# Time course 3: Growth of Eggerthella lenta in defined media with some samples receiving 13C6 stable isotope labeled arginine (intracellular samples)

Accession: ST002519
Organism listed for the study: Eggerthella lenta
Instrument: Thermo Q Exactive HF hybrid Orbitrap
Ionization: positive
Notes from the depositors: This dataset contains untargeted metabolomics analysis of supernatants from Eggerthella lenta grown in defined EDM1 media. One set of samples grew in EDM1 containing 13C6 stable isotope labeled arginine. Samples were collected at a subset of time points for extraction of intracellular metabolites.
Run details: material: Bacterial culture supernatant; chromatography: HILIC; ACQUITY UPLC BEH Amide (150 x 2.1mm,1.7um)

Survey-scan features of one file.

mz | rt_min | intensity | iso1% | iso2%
99.9692 | 3.13 | 5.8e4 | - | -
110.5219 | 3.13 | 5.4e4 | - | -
281.2227 | 3.13 | 5.2e4 | - | -
214.1500 | 3.16 | 2.4e5 | - | -
141.9913 | 3.16 | 4.8e4 | - | -
202.0903 | 3.16 | 9.5e4 | - | -
99.0137 | 3.16 | 6.6e4 | - | -
215.1047 | 3.17 | 9.3e4 | - | -
214.0597 | 3.17 | 9.2e4 | - | -
196.1204 | 3.18 | 7.5e4 | - | -
182.9397 | 3.19 | 6.0e4 | - | -
302.2693 | 3.19 | 5.9e4 | - | -
214.1258 | 3.19 | 5.6e4 | - | -
313.1436 | 3.19 | 4.9e4 | - | -
75.1000 | 3.20 | 7.3e5 | - | -
214.0672 | 3.20 | 1.6e5 | - | -
75.0999 | 3.23 | 7.5e5 | - | -
241.2281 | 3.23 | 5.6e4 | - | -
140.9667 | 3.23 | 5.1e4 | - | -
184.1336 | 3.23 | 4.8e4 | - | -
214.0705 | 3.24 | 3.7e5 | - | -
196.1525 | 3.24 | 7.7e4 | - | -
182.9697 | 3.24 | 6.0e4 | - | -
196.1836 | 3.25 | 9.6e4 | - | -
215.1047 | 3.25 | 9.0e4 | - | -
182.9978 | 3.25 | 7.6e4 | - | -
196.1181 | 3.25 | 7.0e4 | - | -
143.0897 | 3.25 | 6.5e4 | - | -
258.8862 | 3.25 | 5.2e4 | - | -
115.0948 | 3.25 | 5.1e4 | - | -
99.0133 | 3.25 | 5.0e4 | - | -
214.9774 | 3.26 | 1.2e5 | - | -
213.2075 | 3.26 | 9.1e4 | - | -
228.0083 | 3.26 | 4.7e4 | - | -
214.1465 | 3.27 | 3.0e5 | - | -
214.1121 | 3.28 | 2.6e5 | - | -
144.9788 | 3.28 | 1.7e5 | - | -
197.1684 | 3.28 | 9.7e4 | - | -
196.2213 | 3.28 | 7.0e4 | - | -
151.0966 | 3.28 | 4.9e4 | - | -
214.0637 | 3.30 | 1.3e5 | - | -
220.1182 | 3.30 | 1.0e5 | - | -
115.9642 | 3.31 | 1.0e5 | - | -
198.1959 | 3.31 | 7.9e4 | - | -
99.9693 | 3.31 | 6.2e4 | - | -
140.9667 | 3.31 | 6.1e4 | - | -
214.0338 | 3.32 | 2.7e5 | - | -
112.9559 | 3.32 | 1.6e5 | - | -
245.0960 | 3.33 | 7.4e4 | - | -
182.9717 | 3.33 | 5.5e4 | - | -
73.0843 | 3.33 | 5.0e4 | - | -
165.1138 | 3.35 | 4.7e4 | - | -
214.1459 | 3.35 | 3.1e5 | 13 | -
198.1769 | 3.35 | 2.5e5 | - | -
182.9763 | 3.35 | 1.8e5 | - | -
214.1267 | 3.35 | 1.0e5 | - | -
217.0979 | 3.35 | 6.2e4 | - | -
213.2072 | 3.35 | 5.7e4 | - | -
183.0306 | 3.35 | 5.6e4 | - | -
78.0423 | 3.35 | 4.9e4 | - | -
86.0965 | 3.36 | 8.3e5 | - | -
72.0809 | 3.36 | 8.2e5 | - | -
214.0297 | 3.36 | 2.2e5 | - | -
196.1804 | 3.36 | 2.0e5 | - | -
214.0673 | 3.36 | 1.7e5 | - | -
214.0605 | 3.36 | 9.6e4 | - | -
237.0061 | 3.36 | 9.0e4 | - | -
223.0544 | 3.36 | 4.9e4 | - | -
99.9693 | 3.36 | 4.8e4 | - | -
75.0999 | 3.37 | 8.2e5 | - | -
152.0708 | 3.37 | 8.1e4 | - | -
150.0585 | 3.37 | 7.0e4 | - | -
233.1220 | 3.37 | 6.2e4 | - | -
231.1030 | 3.37 | 6.2e4 | - | -
196.1177 | 3.37 | 5.8e4 | - | -
143.1181 | 3.37 | 5.2e4 | - | -
140.9667 | 3.37 | 5.1e4 | - | -
159.0267 | 3.37 | 5.1e4 | - | -
99.0136 | 3.39 | 6.0e4 | - | -
434.8217 | 3.39 | 5.4e4 | - | -
407.8233 | 3.39 | 5.2e4 | - | -
355.8768 | 3.39 | 4.8e4 | - | -
276.8972 | 3.39 | 6.3e4 | - | -
183.0016 | 3.39 | 4.7e4 | - | -
196.1561 | 3.40 | 1.0e5 | - | -
144.9889 | 3.40 | 8.1e4 | - | -
198.1960 | 3.40 | 8.0e4 | - | -
157.0974 | 3.41 | 5.0e4 | - | -
306.9020 | 3.41 | 4.9e4 | - | -
214.2036 | 3.43 | 4.5e4 | - | -
214.0706 | 3.45 | 3.0e5 | - | -
196.1529 | 3.45 | 8.2e4 | - | -
214.0570 | 3.45 | 5.8e4 | - | -
198.1769 | 3.46 | 2.5e5 | - | -
214.1495 | 3.46 | 2.4e5 | - | -
156.1385 | 3.46 | 9.7e4 | - | -
197.1684 | 3.46 | 9.0e4 | - | -
214.9774 | 3.46 | 6.7e4 | - | -
213.2075 | 3.46 | 6.5e4 | - | -
217.0978 | 3.46 | 5.0e4 | - | -
117.0741 | 3.46 | 5.0e4 | - | -
196.2190 | 3.47 | 8.1e4 | - | -
214.1226 | 3.48 | 8.0e4 | - | -
213.2124 | 3.50 | 1.2e5 | - | -
218.0911 | 3.50 | 4.7e4 | - | -
231.1298 | 3.51 | 5.7e4 | - | -
196.1804 | 3.52 | 2.5e5 | - | -
182.9773 | 3.52 | 1.7e5 | - | -
96.9611 | 3.52 | 9.3e4 | - | -
112.0758 | 3.52 | 5.0e4 | - | -
238.1232 | 3.52 | 4.8e4 | - | -
75.0999 | 3.53 | 8.2e5 | - | -
72.9372 | 3.53 | 6.2e5 | - | -
214.0705 | 3.53 | 2.5e5 | - | -
206.1545 | 3.53 | 9.2e4 | - | -
196.1835 | 3.53 | 8.4e4 | - | -
74.0851 | 3.53 | 7.4e4 | - | -
137.1075 | 3.53 | 7.4e4 | - | -
99.0138 | 3.53 | 6.3e4 | - | -
119.9753 | 3.53 | 4.6e4 | - | -
277.8603 | 3.53 | 4.6e4 | - | -
214.9724 | 3.54 | 1.4e5 | - | -
214.1156 | 3.54 | 9.5e4 | - | -
182.9978 | 3.54 | 6.5e4 | - | -
182.9401 | 3.54 | 6.3e4 | - | -
183.9852 | 3.55 | 1.2e5 | - | -
140.9668 | 3.55 | 4.8e4 | - | -
196.1615 | 3.56 | 2.5e5 | - | -
103.9557 | 3.57 | 8.2e5 | - | -
121.9663 | 3.57 | 3.8e5 | - | -
112.9559 | 3.57 | 1.5e5 | - | -
166.0978 | 3.57 | 1.3e5 | - | -
197.1682 | 3.57 | 9.4e4 | - | -
214.1091 | 3.58 | 2.8e5 | - | -
144.9754 | 3.58 | 6.6e4 | - | -
404.8165 | 3.58 | 5.5e4 | - | -
183.0012 | 3.58 | 4.9e4 | - | -
152.1071 | 3.59 | 2.6e5 | 12 | -
150.0551 | 3.59 | 2.5e5 | 15 | -
212.1029 | 3.59 | 1.1e5 | - | -
214.1299 | 3.59 | 5.8e4 | - | -
72.0809 | 3.60 | 7.3e5 | - | -
110.5219 | 3.61 | 5.2e4 | - | -
215.1048 | 3.62 | 1.0e5 | - | -
198.1960 | 3.62 | 9.1e4 | - | -
231.1296 | 3.62 | 5.9e4 | - | -
233.1218 | 3.62 | 5.0e4 | - | -
214.0333 | 3.63 | 3.0e5 | - | -
96.9610 | 3.63 | 1.1e5 | - | -
201.9763 | 3.63 | 5.1e4 | - | -
117.1104 | 3.63 | 4.7e4 | - | -
253.1916 | 3.64 | 1.1e5 | - | -
197.1681 | 3.64 | 9.9e4 | - | -
214.1479 | 3.65 | 2.9e5 | - | -
196.2218 | 3.65 | 7.7e4 | - | -
183.0012 | 3.65 | 5.3e4 | - | -
214.0514 | 3.66 | 6.4e4 | - | -
217.0980 | 3.66 | 5.4e4 | - | -
213.2125 | 3.67 | 1.4e5 | - | -
214.9722 | 3.67 | 1.4e5 | - | -
214.1191 | 3.67 | 8.1e4 | - | -
196.1204 | 3.67 | 7.6e4 | - | -
105.0700 | 3.67 | 4.8e4 | - | -
214.9771 | 3.68 | 9.1e4 | - | -
215.1041 | 3.68 | 9.1e4 | - | -
99.9692 | 3.68 | 6.0e4 | - | -
178.1230 | 3.68 | 5.4e4 | - | -
140.9667 | 3.68 | 4.8e4 | - | -
178.0354 | 3.69 | 4.8e4 | - | -
227.2197 | 3.69 | 4.7e4 | - | -
394.3526 | 3.69 | 4.6e4 | - | -
196.1614 | 3.70 | 2.1e5 | - | -
74.1087 | 3.70 | 5.4e4 | - | -
141.9911 | 3.70 | 4.8e4 | - | -
159.0266 | 3.70 | 4.7e4 | - | -
214.0568 | 3.72 | 8.7e4 | - | -
197.1678 | 3.73 | 1.1e5 | - | -
72.0809 | 3.73 | 7.3e5 | - | -
196.2192 | 3.73 | 6.3e4 | - | -
196.1795 | 3.74 | 2.0e5 | - | -
213.9801 | 3.74 | 7.4e4 | - | -
231.1301 | 3.74 | 5.8e4 | - | -
75.0999 | 3.78 | 7.8e5 | - | -
119.1261 | 3.79 | 5.1e4 | - | -
214.0334 | 3.80 | 2.8e5 | 11 | -
214.1440 | 3.80 | 1.5e5 | - | -
270.0539 | 3.80 | 8.9e4 | - | -
175.1079 | 3.81 | 2.1e5 | - | -
87.0918 | 3.81 | 8.1e5 | - | -
118.1227 | 3.81 | 6.7e5 | - | -
214.1190 | 3.81 | 8.6e4 | - | -
214.0483 | 3.81 | 7.8e4 | - | -
196.1181 | 3.81 | 7.0e4 | - | -
214.1368 | 3.81 | 6.4e4 | - | -
275.0326 | 3.81 | 5.5e4 | - | -
196.1497 | 3.81 | 5.4e4 | - | -
141.9527 | 3.82 | 1.5e5 | - | -
214.1225 | 3.82 | 9.0e4 | - | -
196.1835 | 3.82 | 8.2e4 | - | -
214.2105 | 3.82 | 4.9e4 | - | -
